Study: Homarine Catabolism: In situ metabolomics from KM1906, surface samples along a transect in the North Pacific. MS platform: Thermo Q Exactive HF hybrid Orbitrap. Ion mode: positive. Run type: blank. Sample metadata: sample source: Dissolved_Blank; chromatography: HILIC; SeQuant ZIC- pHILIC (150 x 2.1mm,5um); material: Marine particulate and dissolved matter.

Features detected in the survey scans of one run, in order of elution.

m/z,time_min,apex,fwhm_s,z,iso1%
166.086,5.66,2.1e4,10,-,-
123.981,5.66,1.9e4,24,-,-
416.373,5.66,1.7e4,6,-,-
115.076,5.66,1.7e4,9,-,-
98.091,5.67,8.3e4,16,-,-
241.155,5.67,7.6e4,415,-,-
133.105,5.67,3.2e4,93,-,-
170.154,5.67,2.4e4,73,-,-
188.128,5.67,1.8e4,16,-,-
175.140,5.69,3.3e4,21,-,-
125.082,5.69,2.4e4,16,-,-
104.037,5.69,2.0e4,10,-,-
97.051,5.70,2.6e4,24,-,-
356.279,5.70,2.2e4,73,-,-
199.049,5.70,2.2e4,16,-,-
180.102,5.70,2.2e4,18,-,-
132.121,5.70,1.8e4,11,-,-
357.098,5.72,3.4e4,19,-,-
125.096,5.72,2.3e4,61,-,-
96.077,5.72,2.2e4,21,-,-
227.201,5.72,2.0e4,30,-,-
394.352,5.72,1.9e4,41,-,-
482.405,5.72,1.8e4,10,-,-
274.274,5.73,8.1e4,289,-,-
173.130,5.73,2.5e4,28,-,-
227.288,5.73,2.1e4,11,-,-
258.279,5.73,1.7e4,78,-,-
189.148,5.73,1.6e4,12,-,-
138.055,5.75,3.3e4,22,-,-
360.180,5.75,2.9e4,115,-,-
180.982,5.75,2.0e4,9,-,-
144.077,5.75,1.7e4,10,-,-
140.986,5.75,1.5e4,6,-,-
318.028,5.76,3.2e4,72,-,-
106.053,5.76,3.0e4,153,-,-
324.217,5.76,2.9e4,59,-,-
123.055,5.76,2.1e4,44,-,-
149.065,5.76,1.9e4,19,-,-
183.149,5.78,2.7e4,13,-,-
273.254,5.78,2.4e4,18,-,-
120.056,5.78,2.3e4,36,-,-
415.212,5.78,1.7e4,9,-,-
182.118,5.78,1.7e4,15,-,-
302.305,5.78,1.6e4,37,-,-
141.162,5.79,2.9e4,5,-,-
150.091,5.79,2.0e4,24,-,-
111.081,5.79,1.8e4,32,-,-
358.234,5.79,1.7e4,70,-,-
243.207,5.81,2.0e4,86,-,-
117.139,5.81,1.5e4,16,-,-
121.072,5.82,2.2e4,19,-,-
193.095,5.82,2.1e4,19,-,-
88.096,5.82,1.8e4,12,-,-
155.118,5.82,1.8e4,89,-,-
460.270,5.82,1.7e4,6,-,-
401.887,5.82,1.7e4,51,-,-
194.997,5.84,1.7e4,15,-,-
394.353,5.84,1.6e4,47,-,-
174.113,5.86,2.5e4,17,-,-
128.071,5.86,1.7e4,11,-,-
212.165,5.87,2.2e4,57,-,-
104.037,5.87,1.9e4,32,-,-
89.060,5.87,1.9e4,46,-,-
181.986,5.87,1.8e4,23,-,-
330.264,5.87,1.5e4,7,-,-
371.327,5.89,2.4e4,11,-,-
186.185,5.89,2.3e4,80,-,-
234.134,5.89,2.0e4,4,-,-
251.985,5.89,1.9e4,55,-,-
268.155,5.89,1.6e4,8,-,-
118.123,5.90,7.8e4,37,-,-
398.374,5.90,2.7e4,18,-,-
114.066,5.90,2.5e4,32,-,-
339.088,5.90,2.4e4,20,-,-
258.929,5.90,2.1e4,10,-,-
181.015,5.90,1.8e4,11,-,-
437.345,5.90,1.6e4,15,-,-
408.368,5.90,1.5e4,5,-,-
163.050,5.92,7.4e4,32,-,-
140.959,5.92,6.7e4,29,-,-
278.212,5.92,1.5e4,58,-,-
195.027,5.93,6.7e4,24,-,-
153.077,5.93,1.8e4,62,-,-
209.154,5.93,1.6e4,10,-,-
149.117,5.93,1.6e4,22,-,-
102.067,5.95,4.8e4,23,-,-
352.047,5.95,2.5e4,17,-,-
227.285,5.95,1.9e4,6,-,-
342.203,5.95,1.7e4,16,-,-
156.102,5.95,1.5e4,16,-,-
226.211,5.95,1.5e4,8,-,-
117.066,5.95,1.5e4,19,-,-
60.058,5.96,2.3e4,59,-,-
164.035,5.96,1.9e4,15,-,-
284.295,5.96,1.9e4,54,-,-
111.044,5.96,1.6e4,35,-,-
425.267,5.96,1.5e4,21,-,-
85.051,5.96,1.5e4,28,-,-
255.075,5.98,1.7e4,19,-,-
262.238,5.99,1.7e4,8,-,-
381.384,5.99,1.6e4,9,-,-
160.097,6.01,2.4e4,52,-,-
343.154,6.01,2.4e4,23,-,-
246.243,6.02,1.9e4,38,-,-
203.103,6.06,2.3e4,39,-,-
211.096,6.06,1.6e4,18,-,-
137.107,6.07,2.0e4,50,-,-
194.997,6.07,1.8e4,73,-,-
136.076,6.07,1.7e4,39,-,-
338.056,6.07,1.6e4,18,-,-
200.968,6.07,1.6e4,7,-,-
101.079,6.07,1.5e4,18,-,-
108.045,6.09,1.9e4,39,-,-
189.149,6.09,1.9e4,49,-,-
227.212,6.09,1.8e4,8,-,-
244.264,6.10,3.1e4,65,-,-
367.332,6.10,1.5e4,18,-,-
104.107,6.10,1.5e4,9,-,-
428.276,6.12,1.9e4,53,-,-
153.127,6.12,1.6e4,13,-,-
196.080,6.12,1.5e4,16,-,-
185.117,6.13,1.6e4,23,-,-
151.109,6.15,2.5e4,31,-,-
432.238,6.15,1.8e4,61,-,-
227.279,6.15,1.5e4,12,-,-
148.097,6.16,1.7e4,24,-,-
262.238,6.20,1.8e4,16,-,-
183.102,6.21,1.8e4,38,-,-
278.203,6.21,1.5e4,33,-,-
312.040,6.23,7.0e4,103,-,-
180.982,6.23,1.7e4,62,-,-
230.175,6.23,1.7e4,72,-,-
126.055,6.24,3.7e4,19,-,-
136.112,6.24,1.6e4,32,-,-
552.871,6.24,1.6e4,42,-,-
416.373,6.24,1.6e4,26,-,-
217.159,6.24,1.5e4,39,-,-
211.108,6.26,6.8e4,39,-,-
217.061,6.26,1.7e4,18,-,-
288.253,6.26,1.5e4,24,-,-
132.066,6.28,1.7e4,29,-,-
168.946,6.28,1.6e4,14,-,-
126.055,6.29,3.9e4,7,-,-
316.285,6.29,1.9e4,59,-,-
399.891,6.29,1.7e4,45,-,-
188.032,6.31,4.2e4,37,-,-
318.300,6.31,2.2e4,56,-,-
124.112,6.31,1.6e4,38,-,-
240.232,6.32,1.4e4,8,-,-
184.108,6.32,1.4e4,18,-,-
382.877,6.34,1.6e4,30,-,-
153.128,6.35,1.4e4,14,-,-
65.027,6.37,1.7e4,24,-,-
227.280,6.37,1.6e4,7,-,-
128.071,6.37,1.5e4,27,-,-
166.050,6.39,8.1e4,39,-,-
125.060,6.39,2.0e4,39,-,-
153.066,6.39,1.5e4,16,-,-
150.027,6.40,3.5e4,62,-,-
322.910,6.40,1.6e4,23,-,-
334.310,6.40,1.5e4,25,-,-
212.033,6.42,1.8e4,42,-,-
202.217,6.42,1.5e4,22,-,-
198.113,6.42,1.5e4,26,-,-
142.086,6.43,2.9e4,38,-,-
149.117,6.43,1.9e4,44,-,-
139.112,6.43,1.8e4,65,-,-
133.064,6.43,1.7e4,22,-,-
447.347,6.43,1.5e4,40,-,-
148.035,6.43,1.4e4,9,-,-
82.066,6.45,1.7e4,47,-,-
126.055,6.47,4.0e4,6,-,-
148.039,6.47,3.2e4,45,-,-
216.159,6.47,1.8e4,51,-,-
141.091,6.50,1.9e4,59,-,-
240.232,6.50,1.5e4,30,-,-
98.091,6.51,1.5e4,7,-,-
88.022,6.53,1.6e4,17,-,-
144.066,6.53,1.5e4,41,-,-
109.065,6.53,1.4e4,21,-,-
493.327,6.54,2.2e4,75,-,-
354.336,6.56,5.9e4,11,-,-
158.081,6.56,1.9e4,35,-,-
211.083,6.56,1.8e4,37,-,-
117.066,6.56,1.6e4,31,-,-
184.038,6.56,1.6e4,7,-,-
181.015,6.59,2.3e4,15,-,-
199.049,6.59,1.9e4,56,-,-
164.971,6.59,1.6e4,45,-,-
140.034,6.61,5.0e4,35,-,-
85.051,6.61,4.2e4,10,-,-
107.061,6.61,4.0e4,19,-,-
86.097,6.61,4.0e4,14,-,-
111.067,6.61,3.1e4,13,-,-
106.066,6.61,2.8e4,15,-,-
144.081,6.61,2.5e4,16,-,-
141.034,6.61,2.3e4,25,-,-
105.070,6.61,2.1e4,32,-,-
73.040,6.61,2.1e4,16,-,-
172.170,6.61,1.7e4,8,-,-
